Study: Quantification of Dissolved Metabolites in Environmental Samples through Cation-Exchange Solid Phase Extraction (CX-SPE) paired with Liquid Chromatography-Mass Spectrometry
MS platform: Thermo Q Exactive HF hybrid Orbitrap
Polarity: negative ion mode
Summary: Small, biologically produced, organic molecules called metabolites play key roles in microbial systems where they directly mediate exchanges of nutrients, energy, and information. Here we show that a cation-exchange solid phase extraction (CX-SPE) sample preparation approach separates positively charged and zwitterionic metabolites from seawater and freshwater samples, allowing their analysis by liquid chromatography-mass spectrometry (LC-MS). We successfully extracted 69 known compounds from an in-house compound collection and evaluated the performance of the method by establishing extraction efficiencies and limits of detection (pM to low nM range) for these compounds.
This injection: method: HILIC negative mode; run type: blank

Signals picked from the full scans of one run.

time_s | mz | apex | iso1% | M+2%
103 | 122.024 | 1.3e5 | - | -
103 | 229.051 | 1.3e5 | - | -
103 | 209.082 | 1.2e5 | - | -
103 | 345.045 | 1.2e5 | - | -
103 | 216.089 | 1.1e5 | - | -
103 | 195.030 | 9.9e4 | - | -
103 | 283.029 | 9.7e4 | - | -
103 | 314.141 | 7.3e4 | - | -
103 | 139.076 | 2.4e5 | - | -
103 | 228.070 | 2.1e5 | - | -
103 | 223.098 | 2.0e5 | - | -
103 | 185.097 | 1.5e5 | - | -
103 | 279.009 | 1.3e5 | - | -
103 | 167.107 | 1.1e5 | - | -
103 | 145.065 | 1.1e5 | - | -
103 | 302.104 | 1.0e5 | - | -
103 | 161.035 | 9.7e4 | - | -
104 | 61.996 | 4.0e5 | - | -
104 | 161.097 | 3.0e5 | - | -
104 | 287.003 | 2.6e5 | - | -
104 | 272.130 | 1.4e5 | - | -
104 | 191.053 | 1.3e5 | - | -
104 | 225.113 | 1.2e5 | - | -
104 | 194.906 | 1.1e5 | - | -
104 | 188.093 | 1.1e5 | - | -
104 | 168.066 | 1.1e5 | - | -
104 | 257.049 | 1.0e5 | - | -
104 | 271.044 | 8.2e4 | - | -
105 | 187.076 | 2.5e5 | - | -
105 | 173.097 | 1.9e5 | - | -
105 | 191.002 | 1.9e5 | - | -
105 | 164.035 | 1.4e5 | - | -
106 | 249.077 | 3.4e5 | - | -
106 | 273.023 | 1.5e5 | - | -
106 | 181.087 | 1.2e5 | - | -
106 | 340.066 | 1.1e5 | - | -
106 | 193.123 | 8.4e4 | - | -
106 | 97.065 | 6.6e4 | - | -
106 | 117.019 | 6.6e4 | - | -
106 | 245.046 | 6.2e4 | - | -
106 | 110.939 | 5.7e4 | - | -
107 | 147.081 | 2.6e5 | - | -
107 | 258.045 | 1.9e5 | - | -
107 | 112.998 | 1.8e5 | - | -
107 | 197.061 | 1.7e5 | - | -
107 | 231.992 | 1.6e5 | - | -
107 | 179.086 | 1.4e5 | - | -
107 | 156.996 | 6.4e4 | - | -
107 | 214.051 | 5.7e4 | - | -
108 | 167.034 | 3.2e5 | - | -
108 | 199.076 | 2.7e5 | - | -
108 | 168.103 | 1.9e5 | - | -
108 | 157.065 | 1.6e5 | - | -
108 | 228.161 | 1.4e5 | - | -
108 | 141.055 | 1.4e5 | - | -
108 | 155.107 | 1.1e5 | - | -
108 | 192.103 | 1.1e5 | - | -
108 | 233.013 | 1.1e5 | - | -
108 | 293.014 | 7.2e4 | - | -
109 | 175.112 | 3.7e5 | - | -
109 | 241.046 | 2.7e5 | - | -
109 | 153.001 | 1.7e5 | - | -
109 | 164.071 | 1.6e5 | - | -
109 | 170.028 | 1.1e5 | - | -
109 | 201.113 | 1.1e5 | - | -
110 | 136.051 | 3.9e5 | - | -
110 | 151.039 | 3.5e5 | - | -
110 | 107.049 | 1.9e5 | - | -
110 | 189.078 | 1.5e5 | - | -
110 | 134.072 | 1.5e5 | - | -
110 | 243.070 | 1.4e5 | - | -
110 | 209.118 | 1.4e5 | - | -
110 | 197.082 | 1.2e5 | - | -
110 | 119.061 | 1.2e5 | - | -
110 | 125.035 | 1.0e5 | - | -
110 | 161.046 | 9.9e4 | - | -
110 | 248.093 | 9.7e4 | - | -
110 | 140.071 | 9.5e4 | - | -
110 | 168.030 | 9.5e4 | - | -
110 | 180.046 | 9.2e4 | - | -
110 | 190.073 | 8.8e4 | - | -
110 | 161.083 | 8.8e4 | - | -
110 | 117.928 | 8.4e4 | - | -
110 | 135.056 | 7.8e4 | - | -
110 | 146.035 | 7.5e4 | - | -
111 | 181.065 | 2.0e5 | - | -
111 | 159.081 | 1.2e5 | - | -
111 | 282.045 | 1.1e5 | - | -
111 | 124.039 | 1.1e5 | - | -
111 | 272.019 | 1.0e5 | - | -
111 | 145.123 | 8.9e4 | - | -
111 | 240.982 | 5.5e4 | - | -
112 | 145.086 | 3.4e5 | - | -
112 | 251.002 | 3.2e5 | - | -
112 | 212.006 | 2.6e5 | - | -
112 | 61.017 | 2.1e5 | - | -
112 | 219.012 | 2.0e5 | - | -
112 | 258.008 | 1.9e5 | - | -
112 | 119.049 | 1.6e5 | - | -
112 | 114.019 | 1.3e5 | - | -
112 | 206.082 | 1.1e5 | - | -
112 | 213.056 | 9.8e4 | - | -
112 | 224.013 | 8.6e4 | - | -
112 | 226.036 | 8.3e4 | - | -
112 | 305.050 | 8.1e4 | - | -
112 | 160.040 | 7.1e4 | - | -
112 | 136.942 | 6.7e4 | - | -
112 | 128.034 | 5.7e4 | - | -
113 | 182.991 | 1.9e5 | - | -
113 | 242.013 | 1.8e5 | - | -
113 | 185.061 | 1.8e5 | - | -
113 | 238.018 | 1.6e5 | - | -
113 | 209.028 | 1.3e5 | - | -
113 | 165.030 | 8.2e4 | - | -
113 | 248.055 | 7.8e4 | - | -
113 | 127.076 | 6.6e4 | - | -
113 | 143.050 | 6.3e4 | - | -
113 | 183.081 | 5.8e4 | - | -
113 | 236.130 | 5.6e4 | - | -
113 | 218.082 | 5.5e4 | - | -
113 | 238.128 | 5.3e4 | - | -
114 | 185.028 | 2.3e5 | - | -
114 | 229.054 | 1.4e5 | - | -
114 | 226.072 | 1.3e5 | - | -
114 | 151.076 | 1.3e5 | - | -
114 | 203.035 | 9.5e4 | - | -
114 | 202.977 | 6.1e4 | - | -
114 | 187.040 | 3.0e5 | - | -
114 | 232.968 | 2.8e5 | - | -
114 | 181.033 | 1.2e5 | - | -
114 | 234.965 | 1.2e5 | - | -
114 | 144.045 | 9.1e4 | - | -
114 | 169.050 | 7.4e4 | - | -
114 | 245.049 | 7.2e4 | - | -
114 | 248.130 | 6.0e4 | - | -
114 | 283.638 | 5.4e4 | - | -
115 | 207.012 | 3.9e5 | - | -
115 | 171.081 | 1.4e5 | - | -
115 | 169.032 | 1.1e5 | - | -
115 | 289.182 | 1.0e5 | - | -
115 | 177.038 | 9.0e4 | - | -
115 | 262.109 | 8.9e4 | - | -
115 | 300.182 | 8.0e4 | - | -
115 | 221.046 | 8.0e4 | - | -
115 | 215.093 | 8.0e4 | - | -
115 | 113.060 | 7.8e4 | - | -
115 | 297.154 | 7.7e4 | - | -
115 | 214.145 | 7.6e4 | - | -
115 | 194.009 | 7.4e4 | - | -
115 | 127.039 | 7.2e4 | - | -
115 | 246.114 | 6.6e4 | - | -
115 | 204.066 | 6.6e4 | - | -
115 | 138.055 | 6.1e4 | - | -
115 | 260.093 | 6.0e4 | - | -
115 | 251.056 | 5.8e4 | - | -
115 | 186.056 | 5.4e4 | - | -
115 | 216.075 | 5.2e4 | - | -
115 | 178.050 | 5.2e4 | - | -
116 | 227.071 | 2.5e5 | - | -
116 | 201.056 | 1.6e5 | - | -
116 | 132.988 | 1.5e5 | - | -
116 | 212.020 | 1.4e5 | - | -
116 | 185.064 | 1.4e5 | - | -
116 | 167.071 | 1.0e5 | - | -
116 | 181.025 | 9.2e4 | - | -
116 | 159.045 | 7.5e4 | - | -
116 | 258.114 | 6.9e4 | - | -
116 | 188.035 | 6.7e4 | - | -
116 | 202.073 | 6.5e4 | - | -
116 | 222.114 | 6.3e4 | - | -
116 | 174.078 | 5.9e4 | - | -
116 | 200.072 | 5.8e4 | - | -
116 | 171.045 | 5.0e4 | - | -
117 | 173.061 | 2.4e5 | - | -
117 | 197.986 | 2.0e5 | - | -
117 | 112.985 | 1.7e5 | - | -
117 | 229.063 | 8.5e4 | - | -
117 | 154.947 | 7.5e4 | - | -
117 | 234.114 | 6.9e4 | - | -
117 | 211.061 | 6.1e4 | - | -
118 | 269.013 | 3.0e5 | - | -
118 | 249.019 | 1.8e5 | - | -
118 | 71.013 | 7.9e4 | - | -
118 | 192.066 | 7.2e4 | - | -
118 | 252.088 | 5.8e4 | - | -
119 | 187.134 | 3.3e5 | - | -
119 | 253.018 | 2.8e5 | - | -
119 | 146.024 | 2.6e5 | - | -
119 | 148.070 | 2.5e5 | - | -
119 | 217.042 | 2.1e5 | - | -
119 | 277.055 | 1.4e5 | - | -
119 | 154.063 | 1.3e5 | - | -
119 | 137.035 | 9.7e4 | - | -
119 | 228.161 | 9.0e4 | - | -
119 | 123.044 | 8.1e4 | - | -
120 | 175.007 | 3.9e5 | - | -
120 | 118.980 | 2.8e5 | - | -
120 | 140.025 | 2.4e5 | - | -
120 | 154.087 | 2.4e5 | - | -
120 | 141.017 | 1.4e5 | - | -
